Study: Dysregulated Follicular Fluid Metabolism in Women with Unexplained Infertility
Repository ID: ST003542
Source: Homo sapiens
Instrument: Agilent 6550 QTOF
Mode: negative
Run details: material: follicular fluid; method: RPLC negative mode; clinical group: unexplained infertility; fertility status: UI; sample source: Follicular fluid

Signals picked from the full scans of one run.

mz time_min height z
204.8239 5.05 3.3e2 -
235.1341 5.06 5.2e2 -
200.9216 5.06 3.8e2 -
171.0214 5.06 3.7e2 -
397.1661 5.08 4.0e3 1
229.1427 5.08 1.5e3 -
170.9880 5.08 1.3e3 -
350.9981 5.08 1.2e3 -
442.1135 5.08 7.3e2 -
196.9848 5.08 6.6e2 -
164.9943 5.08 6.4e2 -
458.9960 5.08 5.5e2 -
196.9986 5.08 4.9e2 -
282.9808 5.10 1.1e3 -
213.1482 5.10 9.7e2 -
279.1269 5.10 8.2e2 -
169.0112 5.10 5.7e2 -
164.9256 5.10 5.0e2 -
311.1012 5.10 4.6e2 -
509.0419 5.10 4.3e2 -
268.0113 5.10 4.3e2 -
228.1580 5.10 3.7e2 -
253.1423 5.13 3.0e3 1
589.2303 5.13 1.9e3 1
445.1339 5.13 8.1e2 -
483.0042 5.13 7.5e2 -
271.1567 5.13 7.5e2 -
447.0082 5.13 7.1e2 -
409.1905 5.13 5.2e2 -
309.1690 5.17 2.9e3 1
360.9977 5.17 9.4e2 -
407.1719 5.17 5.4e2 -
507.2529 5.17 5.3e2 -
415.1936 5.21 1.6e3 -
241.1424 5.21 1.5e3 -
232.9849 5.21 1.2e3 -
207.1377 5.21 9.5e2 -
382.9961 5.21 9.0e2 -
731.3184 5.21 8.8e2 2
186.8742 5.21 8.6e2 -
258.9987 5.21 7.9e2 -
597.2070 5.21 7.9e2 -
178.9908 5.21 7.2e2 -
427.0088 5.21 7.0e2 -
505.0054 5.21 6.3e2 -
403.1546 5.21 5.9e2 -
268.7986 5.21 5.6e2 -
389.1818 5.21 5.5e2 -
478.0020 5.21 4.3e2 -
203.0784 5.21 4.3e2 -
415.1971 5.26 1.7e3 -
399.1818 5.26 1.4e3 -
278.9862 5.26 1.3e3 -
230.9881 5.26 1.2e3 -
368.9925 5.26 1.1e3 -
408.9906 5.26 1.0e3 -
281.0607 5.26 9.7e2 -
340.0119 5.26 9.5e2 -
396.1278 5.26 9.0e2 -
449.0024 5.26 8.6e2 -
274.9905 5.26 6.8e2 -
411.0807 5.26 6.3e2 -
342.0112 5.26 5.4e2 -
273.0138 5.26 5.1e2 -
242.1742 5.27 2.2e3 -
179.8407 5.27 1.2e3 -
192.8894 5.27 1.1e3 -
326.9943 5.27 1.1e3 -
210.8977 5.27 9.1e2 -
162.9982 5.27 8.4e2 -
142.9481 5.27 7.3e2 -
215.0275 5.27 7.0e2 -
194.8921 5.27 6.7e2 -
495.0144 5.27 6.0e2 -
174.9984 5.27 5.7e2 -
437.1799 5.27 5.1e2 -
519.0034 5.27 5.0e2 -
352.0869 5.29 1.5e3 -
241.1439 5.29 1.4e3 -
427.1949 5.29 1.3e3 -
320.9880 5.29 9.4e2 -
432.0110 5.29 9.1e2 -
220.8502 5.29 9.0e2 -
346.8894 5.29 7.0e2 -
303.1595 5.29 6.8e2 -
476.0006 5.29 4.3e2 -
386.1693 5.33 2.4e3 -
298.9917 5.33 1.6e3 -
228.9900 5.33 1.4e3 -
397.0009 5.33 1.1e3 -
434.0078 5.33 8.8e2 -
246.0956 5.33 8.4e2 -
453.0018 5.33 8.3e2 -
263.8506 5.33 7.3e2 -
409.0846 5.33 7.2e2 -
266.0105 5.33 5.4e2 -
383.0033 5.36 1.2e3 -
444.9973 5.36 9.5e2 -
392.9909 5.36 8.9e2 -
627.1382 5.36 6.8e2 -
